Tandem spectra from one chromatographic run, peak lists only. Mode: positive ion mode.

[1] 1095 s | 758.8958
749.5168 44
746.4543 80
743.7361 42
740.4733 100
739.5416 75
738.4583 99
731.9676 49
717.2776 50
716.4096 44
715.4169 48
699.4741 50
667.4887 63
573.4062 45
502.5751 49
477.1851 43
430.0033 64
428.9936 62
367.2575 42

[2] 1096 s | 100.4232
100.6496 100

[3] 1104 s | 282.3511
265.2733 100
263.1403 28
260.9784 24
259.8202 38
248.2400 19
247.2077 86
245.1207 31
241.7872 18
219.9266 21
201.9647 36
191.0767 20
184.0139 65
180.9640 21
180.0154 48
163.0978 19
149.1091 32
135.1011 19
107.1290 16

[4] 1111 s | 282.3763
265.2285 100
263.0767 32
261.1141 18
260.9436 19
259.9587 23
247.1848 84
219.7573 15
218.0509 16
207.0180 14
191.1252 16
183.9875 45
181.0707 20
179.9958 22
177.0342 14
163.1158 23
149.1212 51
139.0840 19
135.1154 30

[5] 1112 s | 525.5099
513.2428 21
508.3707 21
506.8279 26
505.7190 27
504.8377 20
504.3069 27
503.6590 25
501.4399 39
499.2198 26
497.7816 37
496.6645 21
477.8837 36
474.2116 26
445.0719 28
444.0276 100
427.1422 24
361.8303 25
332.1287 23

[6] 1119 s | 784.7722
782.6611 41
767.4726 41
764.5331 39
763.2829 37
761.5071 43
759.3458 40
751.8571 32
746.3027 37
739.4716 43
738.9669 36
738.4852 50
737.8853 73
736.6187 61
724.7975 32
723.9136 100
723.4917 38
723.1461 28
722.3857 27

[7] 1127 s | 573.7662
538.8163 9
535.1385 15
534.6569 10
534.3381 13
533.8123 8
533.4956 19
532.8931 12
532.5109 12
531.7778 8
528.7548 25
528.3285 16
527.7277 99
525.7711 27
515.1276 7
514.7004 13
514.1885 6
513.7141 100
511.7422 16

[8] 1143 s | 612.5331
609.0530 12
596.5221 17
590.6863 11
583.9926 17
578.0490 15
577.5546 10
576.9502 28
575.2540 14
575.0342 22
573.6289 19
571.1934 12
570.2731 9
566.7711 23
553.7626 48
552.6847 100
552.3998 14
550.6802 15
505.4594 20

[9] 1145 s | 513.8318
511.5267 37
509.2652 45
508.1187 64
506.9914 61
505.0017 46
504.2217 35
500.8030 38
497.1917 35
496.5232 100
494.8242 40
490.7140 43
490.1644 51
489.6658 54
487.2003 59
485.6699 74
476.2147 60
456.2108 83
362.3473 41

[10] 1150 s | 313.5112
311.8548 38
310.8866 29
296.7406 33
289.7498 22
275.0227 21
266.9591 41
257.2434 97
251.7724 28
245.8652 27
239.1252 72
238.7475 23
234.0845 31
221.1718 42
187.1194 21
172.1612 19
109.9551 19
109.1307 100
103.0938 20

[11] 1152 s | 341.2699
321.2614 41
295.8425 41
295.7180 65
294.8247 56
285.2036 39
265.2399 65
254.1469 34
249.1555 100
248.3033 32
247.2295 32
236.8976 56
219.0968 32
215.1274 52
206.1619 34
151.0481 41
123.0918 59
117.1418 39
109.0805 88

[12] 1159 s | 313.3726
294.1655 27
290.0255 28
289.6827 37
286.0508 35
284.8054 31
269.8757 42
267.0159 51
258.0054 28
257.1849 47
256.9639 29
253.8783 26
239.1016 33
238.8882 41
165.0759 44
125.0180 44
123.1002 48
109.0190 100
107.0632 40

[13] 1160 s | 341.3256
324.1815 32
319.6958 37
294.7706 48
293.7549 60
286.9599 46
286.2718 29
285.1960 69
283.0852 56
272.2404 36
252.1783 36
229.2403 33
177.0730 34
173.0991 28
151.0388 100
137.1100 31
127.1074 26
116.9730 52
109.1352 39

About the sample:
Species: Fungi
MS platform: amaZon X
Preparation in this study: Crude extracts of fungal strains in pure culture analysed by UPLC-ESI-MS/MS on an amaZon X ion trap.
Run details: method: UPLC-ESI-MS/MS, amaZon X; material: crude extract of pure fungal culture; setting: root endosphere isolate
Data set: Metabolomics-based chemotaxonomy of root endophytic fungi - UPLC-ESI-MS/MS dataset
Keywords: Endophytes, Fungi
Accession: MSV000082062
